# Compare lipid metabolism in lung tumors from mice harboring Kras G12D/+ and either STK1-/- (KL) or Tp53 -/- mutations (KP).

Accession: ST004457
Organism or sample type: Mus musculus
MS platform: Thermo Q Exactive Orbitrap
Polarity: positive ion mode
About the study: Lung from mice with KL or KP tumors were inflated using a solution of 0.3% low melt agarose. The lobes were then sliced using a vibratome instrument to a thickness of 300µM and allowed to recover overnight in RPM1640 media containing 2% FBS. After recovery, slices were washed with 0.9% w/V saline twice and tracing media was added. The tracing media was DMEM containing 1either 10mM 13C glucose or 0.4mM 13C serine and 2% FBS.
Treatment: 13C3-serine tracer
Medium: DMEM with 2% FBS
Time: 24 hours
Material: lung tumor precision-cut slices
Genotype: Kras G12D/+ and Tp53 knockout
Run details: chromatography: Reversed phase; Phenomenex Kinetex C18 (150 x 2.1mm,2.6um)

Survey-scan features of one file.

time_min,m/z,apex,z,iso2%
7.77,567.342,4.8e5,1,-
7.78,545.361,2.5e6,1,5
7.79,628.499,6.5e5,1,9
7.79,389.268,7.9e5,-,-
7.80,518.300,6.8e5,1,7
7.81,504.342,5.0e6,1,4
7.81,514.381,1.6e6,-,-
7.81,553.342,7.1e5,-,-
7.82,510.355,4.8e6,1,5
7.82,532.338,1.0e6,1,6
7.82,440.373,4.9e5,1,-
7.85,532.365,2.5e6,1,4
7.85,514.355,2.0e6,-,-
7.85,554.347,1.2e6,1,4
7.85,552.306,4.9e5,1,-
7.86,530.324,3.3e6,1,4
7.86,360.352,7.5e5,1,-
7.86,327.232,6.4e5,1,-
7.87,280.263,1.2e6,1,-
7.88,584.473,7.9e5,1,-
7.88,676.455,6.0e5,-,-
7.88,518.405,4.6e5,1,-
7.89,495.321,1.3e6,-,-
7.90,548.371,4.3e6,1,6
7.90,570.353,7.8e5,1,-
7.91,468.308,1.3e6,1,5
7.91,608.428,4.9e5,1,-
7.91,472.333,4.9e5,-,-
7.93,476.254,6.2e5,1,-
7.93,263.237,5.4e5,1,-
7.93,462.295,2.1e6,1,3
7.93,355.284,9.5e5,1,-
7.93,337.274,5.4e5,1,-
7.94,466.389,9.5e5,1,-
7.95,379.284,1.5e6,1,-
7.95,305.247,9.1e5,1,-
7.95,377.266,5.7e5,1,-
7.96,482.262,5.8e5,1,-
7.97,540.447,8.6e5,1,6
7.97,401.266,7.1e5,1,-
7.99,506.324,8.7e5,1,-
7.99,330.300,6.4e5,1,-
8.00,327.227,7.8e5,1,-
8.00,506.361,1.5e6,1,-
8.03,530.359,6.4e5,1,-
8.05,508.377,2.6e6,1,4
8.08,546.353,2.4e6,1,5
8.10,1013.564,5.0e5,1,21
8.11,669.331,1.5e6,1,9
8.11,686.358,1.5e6,1,-
8.11,1295.586,7.8e5,1,30
8.11,676.264,4.8e5,-,-
8.12,697.361,3.6e6,1,7
8.12,1290.630,1.9e6,1,32
8.12,972.481,8.9e5,2,-
8.12,656.808,8.0e5,2,-
8.12,581.243,6.1e5,1,-
8.12,684.396,5.8e5,1,18
8.12,730.567,5.0e5,1,12
8.12,705.342,4.9e5,1,9
8.13,974.958,4.6e5,2,-
8.14,696.353,4.0e6,-,-
8.14,675.261,1.3e6,-,-
8.14,669.486,7.7e5,1,10
8.14,657.340,6.9e5,-,-
8.16,678.470,1.1e6,1,8
8.17,608.393,6.5e5,1,7
8.18,504.307,1.2e6,1,6
8.19,622.409,3.0e6,1,7
8.20,636.460,5.4e5,1,9
8.20,686.542,5.0e5,1,10
8.28,580.361,8.3e5,1,10
8.29,642.515,6.6e5,1,9
8.31,562.327,2.1e6,1,7
8.31,1047.735,8.7e5,1,20
8.31,583.419,8.2e5,1,6
8.31,604.312,6.8e5,1,31
8.35,734.570,7.4e5,1,-
8.38,598.489,7.1e5,1,8
8.40,985.624,1.6e6,1,20
8.40,520.281,5.8e5,1,9
8.40,1007.606,5.7e5,1,22
8.41,504.306,4.7e6,1,7
8.41,963.642,4.7e6,1,20
8.41,703.539,1.1e6,1,14
8.41,680.450,1.7e6,1,7
8.42,526.288,8.8e5,1,6
8.42,560.391,5.8e5,1,10
8.42,501.343,4.5e5,1,7
8.43,523.325,1.7e6,1,5
8.44,669.332,1.3e6,1,9
8.46,683.544,4.7e5,1,12
8.48,554.463,6.4e5,1,7
8.49,550.388,1.9e6,1,6
8.53,716.532,5.1e5,1,13
8.56,543.419,2.3e6,1,6
8.58,600.404,4.8e5,1,8
8.59,508.341,6.0e5,1,6
8.60,678.471,2.5e6,1,10
8.61,685.482,6.1e5,1,9
8.73,607.498,5.9e5,1,6
8.78,530.358,1.2e6,1,-
8.79,565.400,4.6e6,1,6
8.79,508.377,4.1e6,1,3
8.80,538.387,9.7e5,1,5
8.80,542.413,8.3e5,-,-
8.81,576.402,5.6e5,1,8
8.81,511.283,5.6e5,1,-
8.81,628.195,4.7e5,1,32
8.82,510.392,3.2e6,1,4
8.82,532.374,6.9e5,1,6
8.87,699.497,1.5e6,1,8
8.88,501.372,2.5e6,1,6
8.88,523.354,1.1e6,1,5
8.95,654.333,5.1e5,1,8
8.97,771.647,4.8e6,1,13
8.97,793.629,2.2e6,1,13
9.10,925.522,9.5e5,1,13
9.10,947.504,6.1e5,1,15
9.15,655.585,2.9e6,1,9
9.19,755.561,6.1e5,1,10
9.20,760.516,6.1e5,1,-
9.23,793.628,3.7e6,1,14
9.27,552.403,1.3e6,1,5
9.30,790.560,1.1e6,1,14
9.32,948.331,1.0e6,1,14
9.32,862.625,6.6e5,1,20
9.37,913.475,4.6e5,2,-
9.39,657.235,3.1e6,1,6
9.39,905.478,1.5e6,2,-
9.39,927.460,1.1e6,2,-
9.39,578.418,1.0e6,1,7
9.39,1153.721,9.6e5,1,26
9.39,916.469,5.7e5,2,-
9.40,628.433,6.8e5,1,8
9.44,733.549,5.6e5,1,14
9.44,619.614,1.4e6,1,9
9.51,927.536,6.1e5,1,16
9.51,788.544,7.1e5,1,-
9.52,508.436,3.1e6,1,6
9.54,702.214,5.0e5,1,34
9.61,925.520,1.7e6,1,-
9.61,947.502,7.4e5,1,-
9.68,604.434,1.9e6,1,5
9.68,823.658,1.0e6,1,18
9.70,622.444,1.1e6,1,7
9.74,671.645,5.7e5,1,13
9.77,748.549,1.6e6,1,-
9.82,803.543,1.5e6,1,15
9.83,606.476,3.0e6,1,6
9.83,628.458,6.0e5,1,-
9.89,588.447,4.6e5,1,-
9.92,707.533,6.6e5,1,12
9.99,576.465,5.8e5,1,-
9.99,949.517,6.7e5,1,-
10.00,927.535,1.8e6,1,14
10.01,606.449,9.6e5,1,7
10.03,512.197,3.4e6,1,4
10.03,832.958,2.9e6,2,-
10.03,1686.892,1.1e6,1,47
10.03,854.940,8.4e5,2,-
10.03,1664.910,6.8e5,1,47
10.03,843.949,6.2e5,2,-
10.03,767.926,5.8e5,2,-
10.04,1153.720,2.0e6,1,25
10.04,860.313,1.2e6,1,13
10.05,749.543,1.2e6,1,12
10.05,620.491,7.3e5,1,-
10.08,759.929,2.8e6,2,-
10.08,1518.852,1.2e6,1,40
10.08,711.646,8.7e5,1,-
10.08,770.920,7.0e5,2,-
10.08,722.532,6.4e5,1,-
10.09,657.234,4.8e6,1,7
10.09,862.624,2.9e6,1,21
10.09,1540.834,1.5e6,1,48
10.09,1065.704,1.1e6,1,29
10.11,781.911,7.1e5,2,-
10.12,849.694,1.9e6,1,-
10.12,580.433,1.8e6,1,7
10.12,825.694,5.4e5,-,-
10.13,774.564,8.7e5,1,10
10.13,974.728,7.9e5,-,-
10.14,521.456,9.7e5,1,-
10.15,694.501,1.5e6,1,10
10.16,899.709,1.2e6,-,-
10.18,973.725,1.1e6,-,-
10.18,1378.781,1.0e6,1,34
10.18,571.396,1.0e6,1,9
10.18,1356.800,1.0e6,1,33
10.18,538.386,5.6e5,1,-
10.18,776.232,5.5e5,1,47
10.19,566.441,9.2e5,1,-
10.19,678.903,8.0e5,2,-
10.19,953.551,7.0e5,1,-
10.19,749.543,2.0e6,1,10
10.21,571.471,8.2e5,1,-
10.21,900.713,8.1e5,-,-
10.21,752.507,7.8e5,-,-
10.21,628.431,6.6e5,1,-
10.21,848.527,4.7e5,1,-
10.22,1169.715,1.0e6,1,28
10.22,551.467,6.4e5,1,-
10.22,1191.697,5.5e5,1,26
10.24,722.532,1.1e6,1,12
10.24,651.495,1.1e6,1,10
10.24,1175.702,5.7e5,1,29
10.25,1153.719,1.3e6,1,35
10.25,1156.738,1.2e6,1,26
10.25,646.540,1.1e6,1,11
10.26,632.464,9.9e5,-,-
10.26,564.401,9.5e5,1,-
10.26,1178.720,5.2e5,1,21
10.26,507.476,4.7e5,1,-
10.32,547.471,2.2e6,1,7
10.33,800.532,1.2e6,1,9
10.33,736.512,8.8e5,1,-
10.33,719.485,5.2e5,-,-
10.33,822.514,5.1e5,1,-
10.33,867.516,5.2e6,1,15
10.33,889.498,4.7e6,1,-
10.33,831.495,3.6e6,1,15
10.33,796.548,8.3e5,1,-
10.33,817.560,8.0e5,1,-
10.34,536.467,2.3e6,1,8
10.34,807.564,7.5e5,1,13
10.37,650.475,5.1e6,1,9
10.37,825.506,4.8e6,1,14
10.37,860.543,4.4e6,1,-
10.37,843.518,2.2e6,1,14
10.37,865.498,2.0e6,1,-
10.37,807.495,1.5e6,1,15
10.37,758.599,5.3e5,1,-
10.38,783.495,3.1e6,1,12
10.38,783.564,2.5e6,1,13
10.38,752.507,2.4e6,-,-
10.38,772.548,1.7e6,1,-
10.38,585.240,1.2e6,1,-
10.38,590.481,1.1e6,1,-
10.38,850.542,1.0e6,-,-
10.38,750.564,1.0e6,1,-
10.39,819.517,3.9e6,1,14
10.39,833.516,9.1e5,1,11
10.40,841.499,3.6e6,1,-
10.40,547.519,1.3e6,1,7
10.40,992.739,1.1e6,1,22
10.40,1171.731,5.3e5,1,43
10.40,559.542,4.6e5,1,-
10.42,777.506,2.6e6,1,10
10.42,759.496,9.0e5,1,13
10.43,753.507,1.9e6,1,12
10.43,788.543,9.2e5,1,-
10.43,771.517,8.7e5,1,15
10.45,673.527,2.3e6,1,11
10.45,729.543,1.8e6,1,11
10.45,934.640,1.3e6,1,20
10.45,734.499,1.2e6,1,29
10.45,793.499,8.8e5,1,-
10.45,810.528,5.4e5,1,-
10.47,621.487,6.5e5,1,-
10.47,725.512,1.9e6,1,10
10.47,874.543,1.7e6,1,-
10.47,857.517,1.3e6,1,-
10.47,879.499,6.5e5,1,-
10.47,948.559,5.6e5,1,24
10.48,762.527,3.6e6,1,7
10.48,597.487,3.5e6,1,7
10.48,748.548,2.3e6,1,-
10.48,767.483,1.5e6,1,-
10.48,1247.723,5.5e5,1,29
10.48,649.407,5.1e5,1,-
10.49,745.501,1.9e6,1,9
10.49,851.522,1.8e6,1,19
10.49,891.515,1.0e6,1,15
10.49,887.563,1.0e6,1,13
10.49,869.533,8.5e5,1,-
10.49,819.499,5.5e5,1,-
10.50,647.503,1.7e6,1,-
10.50,929.515,5.6e5,1,-
10.51,924.559,2.0e6,1,20
10.51,907.534,1.1e6,1,21
10.51,594.449,5.6e5,-,-
10.52,886.760,4.6e5,1,-
10.53,883.533,2.4e6,-,-
10.53,900.559,3.9e6,1,17
10.53,859.532,2.7e6,-,-
10.53,881.515,1.3e6,1,-
10.53,776.580,1.2e6,1,13
10.53,905.514,1.0e6,1,-
10.54,876.559,3.7e6,1,12
10.55,712.512,3.9e6,1,10
10.55,695.485,2.7e6,1,10
10.55,717.467,2.6e6,1,11
10.57,860.540,2.4e6,1,-
10.57,623.385,1.5e6,1,9
10.57,671.503,1.1e6,1,-
10.57,862.560,9.7e5,1,-
10.57,566.454,7.2e5,1,-
10.58,827.522,1.1e6,1,14
10.58,680.522,8.9e5,1,12
10.58,786.528,7.5e5,1,-
10.58,621.376,4.8e5,1,-
10.59,814.543,1.1e6,-,-
10.59,865.498,4.8e5,1,-
10.60,720.517,3.5e6,1,8
10.60,777.506,2.8e6,1,-
10.60,759.495,1.2e6,1,17
10.60,843.515,1.6e6,1,-
10.60,817.499,1.4e6,1,-
10.60,837.546,1.1e6,-,-
10.60,561.487,5.1e5,1,-
10.60,719.569,4.8e5,1,-
10.61,812.543,3.6e6,1,-
10.61,826.543,2.7e6,1,10
10.61,795.517,2.3e6,1,11
10.61,819.517,1.0e6,1,-
10.61,936.776,4.6e5,-,-
10.62,809.517,3.5e6,1,-
10.62,831.499,1.3e6,1,-
10.63,700.491,3.1e6,1,8
10.63,747.516,9.3e5,1,-
10.63,729.506,9.0e5,1,-
10.63,775.455,6.7e5,2,-
10.63,769.500,6.2e5,1,-
10.63,764.543,4.6e5,1,-
10.64,793.498,2.5e6,1,-
10.64,757.545,1.0e6,1,-
10.64,711.495,9.6e5,1,-
10.65,771.517,4.6e6,1,-
10.65,928.575,4.7e5,1,-
10.66,698.473,6.9e5,1,-
10.66,592.470,4.8e5,1,-
10.66,1204.333,4.6e5,-,-
10.67,743.482,3.8e6,1,10
10.67,952.574,9.2e5,1,-
10.67,1452.817,4.8e5,1,-
10.69,1430.836,1.3e6,1,42
10.70,905.513,3.6e6,1,19
10.70,664.490,2.0e6,1,-
10.70,766.521,8.5e5,1,-
10.70,1604.024,5.9e5,1,-
10.70,1463.976,5.5e5,1,37
10.70,850.250,4.9e5,1,49
10.71,821.532,3.7e6,1,16
10.71,1766.056,7.9e5,1,60
10.71,569.218,7.6e5,-,-
10.71,715.921,7.0e5,2,-
10.71,771.553,5.8e5,-,-
10.72,838.559,5.2e6,1,12
10.72,778.522,2.0e6,-,-
10.72,944.769,1.0e6,-,-
10.72,587.503,6.8e5,1,-
10.72,1441.993,5.7e5,1,46
10.72,1202.334,5.2e5,-,-
10.73,746.531,3.7e6,1,-
10.73,785.510,3.7e6,1,15
10.73,750.506,1.2e6,1,-
10.73,777.573,8.1e5,1,-
10.73,995.788,7.0e5,-,-
10.74,750.563,3.8e6,1,-
10.74,773.615,9.6e5,1,-
10.74,1759.084,5.5e5,-,-
10.74,634.480,2.8e6,1,6
10.74,855.567,1.0e6,-,-
10.74,1580.025,8.2e5,1,-
10.74,815.563,7.8e5,-,-
10.74,1711.083,7.3e5,-,-
10.75,779.522,3.2e6,1,-
10.75,1718.057,3.0e6,1,59
10.75,774.563,2.2e6,1,-
10.75,862.540,2.1e6,-,-
10.75,797.532,1.5e6,1,17
10.75,1742.056,1.5e6,1,63
10.75,688.490,1.3e6,1,-
10.75,761.510,1.2e6,-,-
10.75,555.292,1.0e6,-,-
10.75,770.532,6.1e5,-,-
10.75,735.528,4.7e5,-,-
10.76,737.510,3.2e6,1,-
10.76,1694.058,2.9e6,1,57
10.76,879.567,2.7e6,1,-
10.76,755.521,2.7e6,1,13
10.76,921.773,2.6e6,-,-
10.76,773.532,2.5e6,1,-
10.76,804.539,1.7e6,-,-
10.76,1670.057,9.9e5,1,50
10.76,864.574,9.5e5,-,-
10.76,905.826,9.2e5,-,-
10.76,828.538,6.3e5,-,-
10.76,603.292,6.0e5,-,-
10.76,1203.335,5.4e5,-,-
10.76,1760.087,4.8e5,-,-
10.76,1740.039,4.5e5,-,-
10.77,857.514,2.5e6,1,-
10.77,790.559,1.8e6,1,14
10.77,1712.088,8.1e5,1,-
10.77,1735.084,7.8e5,1,72
10.77,903.820,5.6e5,-,-
10.77,897.485,5.2e5,-,-
10.77,841.521,4.9e5,-,-
